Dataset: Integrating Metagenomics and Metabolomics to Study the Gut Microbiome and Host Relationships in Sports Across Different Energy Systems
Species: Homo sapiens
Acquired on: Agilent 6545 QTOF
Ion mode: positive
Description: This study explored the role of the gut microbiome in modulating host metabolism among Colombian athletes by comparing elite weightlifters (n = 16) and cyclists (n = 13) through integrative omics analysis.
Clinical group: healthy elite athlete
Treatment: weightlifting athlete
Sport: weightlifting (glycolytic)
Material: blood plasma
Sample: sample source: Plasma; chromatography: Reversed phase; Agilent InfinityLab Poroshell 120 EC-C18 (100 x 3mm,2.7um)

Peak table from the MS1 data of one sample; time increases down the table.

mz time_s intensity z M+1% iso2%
114.091 1094 1.4e3 - - -
98.951 1095 2.1e3 - - -
99.935 1095 1.9e3 - - -
91.930 1095 1.2e3 - - -
343.195 1096 1.7e3 - - -
132.102 1096 1.2e3 - - -
96.938 1097 3.4e3 - - -
101.949 1097 2.6e3 - - -
432.334 1097 1.2e3 - - -
744.553 1097 1.2e3 - - -
83.930 1098 1.9e3 - - -
886.526 1098 1.6e3 1 71 -
133.930 1098 1.4e3 - - -
71.940 1099 8.3e3 - - -
135.044 1099 4.3e3 - - -
80.940 1099 4.0e3 - - -
67.935 1099 3.2e3 - - -
140.951 1099 2.6e3 - - -
71.951 1099 1.6e3 - - -
184.885 1099 1.3e3 - - -
156.891 1100 2.4e3 - - -
92.903 1100 1.4e3 - - -
83.951 1100 1.4e3 - - -
118.098 1100 1.3e3 - - -
141.114 1100 1.2e3 - - -
885.440 1101 1.8e3 1 54 38
133.085 1101 1.3e3 - - -
907.437 1102 2.1e3 1 74 75
243.007 1102 1.6e3 - - -
549.417 1102 1.6e3 - - -
883.438 1102 1.4e3 - - -
84.938 1103 2.8e3 - - -
346.009 1104 2.9e3 - - -
99.925 1104 2.9e3 - - -
114.948 1104 1.5e3 - - -
218.869 1104 1.3e3 - - -
870.540 1104 1.2e3 - - -
174.008 1105 1.2e3 - - -
114.091 1105 1.2e3 - - -
117.935 1107 5.5e3 - - -
112.099 1107 2.6e3 - - -
302.019 1108 6.2e3 - - -
68.943 1108 1.5e3 - - -
101.940 1109 1.9e3 - - -
121.072 1111 1.3e3 - - -
102.947 1112 2.8e3 - - -
178.122 1112 1.2e3 - - -
303.023 1115 1.3e3 - - -
400.936 1118 1.5e3 - - -
72.954 1122 6.7e3 - - -
80.993 1123 1.3e3 - - -
406.789 1125 1.7e3 - - -
334.834 1126 1.3e3 - - -
262.859 1127 1.7e3 - - -
68.943 1127 1.2e3 - - -
442.841 1128 1.2e3 - - -
262.857 1129 1.7e3 - - -
379.784 1130 1.5e3 - - -
90.957 1131 3.4e3 - - -
471.796 1131 1.4e3 - - -
570.710 1132 1.6e3 - - -
454.786 1133 2.7e3 - - -
379.833 1133 1.6e3 - - -
320.792 1133 1.3e3 - - -
69.934 1134 2.7e3 - - -
99.975 1134 2.5e3 - - -
74.945 1134 1.6e3 - - -
470.810 1134 1.4e3 - - -
408.787 1135 7.9e3 - - -
406.792 1136 1.9e3 - - -
71.948 1137 4.1e3 - - -
525.714 1137 1.7e3 - - -
114.966 1137 1.4e3 - - -
150.927 1137 1.2e3 - - -
319.793 1137 1.2e3 - - -
424.831 1138 2.4e3 - - -
55.949 1138 1.6e3 - - -
159.854 1138 1.4e3 - - -
107.049 1139 2.6e3 - - -
217.859 1139 2.2e3 - - -
175.869 1139 1.2e3 - - -
89.950 1140 2.1e3 - - -
160.862 1140 1.8e3 - - -
671.645 1140 1.3e3 - - -
451.788 1141 3.7e3 - - -
131.974 1141 1.7e3 - - -
112.956 1142 2.9e3 - - -
91.948 1143 1.8e3 - - -
307.799 1143 1.5e3 - - -
316.796 1144 2.0e3 - - -
362.793 1144 1.4e3 - - -
101.947 1144 1.4e3 - - -
90.958 1145 4.1e3 - - -
251.810 1145 2.3e3 - - -
453.824 1145 1.7e3 - - -
409.789 1145 1.7e3 - - -
471.794 1145 1.6e3 - - -
128.951 1146 8.1e3 - - -
87.935 1147 1.4e3 - - -
71.962 1147 1.2e3 - - -
